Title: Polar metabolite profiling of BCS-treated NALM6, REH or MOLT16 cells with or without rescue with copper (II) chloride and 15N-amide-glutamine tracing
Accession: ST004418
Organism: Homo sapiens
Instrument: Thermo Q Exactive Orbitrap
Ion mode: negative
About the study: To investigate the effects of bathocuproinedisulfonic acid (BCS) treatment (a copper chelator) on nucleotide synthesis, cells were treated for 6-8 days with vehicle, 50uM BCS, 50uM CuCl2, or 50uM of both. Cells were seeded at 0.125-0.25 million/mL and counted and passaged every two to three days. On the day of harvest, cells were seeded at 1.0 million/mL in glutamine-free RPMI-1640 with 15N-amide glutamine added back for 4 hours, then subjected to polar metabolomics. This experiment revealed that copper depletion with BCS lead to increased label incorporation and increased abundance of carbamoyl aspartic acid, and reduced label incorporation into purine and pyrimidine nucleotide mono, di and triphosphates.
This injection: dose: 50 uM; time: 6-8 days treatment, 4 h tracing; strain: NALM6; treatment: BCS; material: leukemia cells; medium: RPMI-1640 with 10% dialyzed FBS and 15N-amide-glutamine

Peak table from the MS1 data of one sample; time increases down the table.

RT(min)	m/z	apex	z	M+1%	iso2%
8.27	80.965	1.3e6	-	-	-
8.27	93.035	2.2e5	-	-	-
8.27	275.003	1.2e5	-	-	-
8.28	258.023	1.8e5	-	-	-
8.29	153.032	4.3e5	-	-	-
8.29	163.079	1.8e5	-	-	-
8.31	117.021	1.5e6	-	-	-
8.31	351.055	3.4e5	-	-	-
8.31	349.014	2.4e5	-	-	-
8.31	338.078	2.2e5	-	-	-
8.31	345.075	2.2e5	-	-	-
8.31	343.034	1.8e5	-	-	-
8.31	339.064	1.5e5	-	-	-
8.31	485.031	1.3e5	-	-	-
8.31	340.078	1.2e5	-	-	-
8.31	325.095	1.2e5	-	-	-
8.31	394.009	1.2e5	-	-	-
8.34	87.009	1.5e6	-	-	-
8.34	299.062	1.1e6	-	-	-
8.34	350.975	5.4e5	-	-	-
8.34	155.000	4.8e5	-	-	-
8.34	118.053	3.8e5	-	-	-
8.34	106.997	3.4e5	-	-	-
8.34	184.962	3.0e5	-	-	-
8.34	176.057	2.4e5	-	-	-
8.34	134.019	2.2e5	-	-	-
8.34	153.021	1.5e5	-	-	-
8.34	183.014	1.5e5	-	-	-
8.34	159.031	1.2e5	-	-	-
8.36	329.073	8.4e5	1	23	-
8.36	211.002	1.9e6	-	-	-
8.36	349.039	1.9e6	1	12	-
8.36	336.062	1.6e6	-	-	-
8.36	341.018	1.5e6	1	11	4
8.36	316.991	1.4e6	1	14	7
8.36	339.074	1.0e6	-	-	-
8.36	321.045	7.9e5	1	13	-
8.36	271.067	6.0e5	-	-	-
8.36	262.062	3.9e5	-	-	-
8.36	174.014	2.7e5	-	-	-
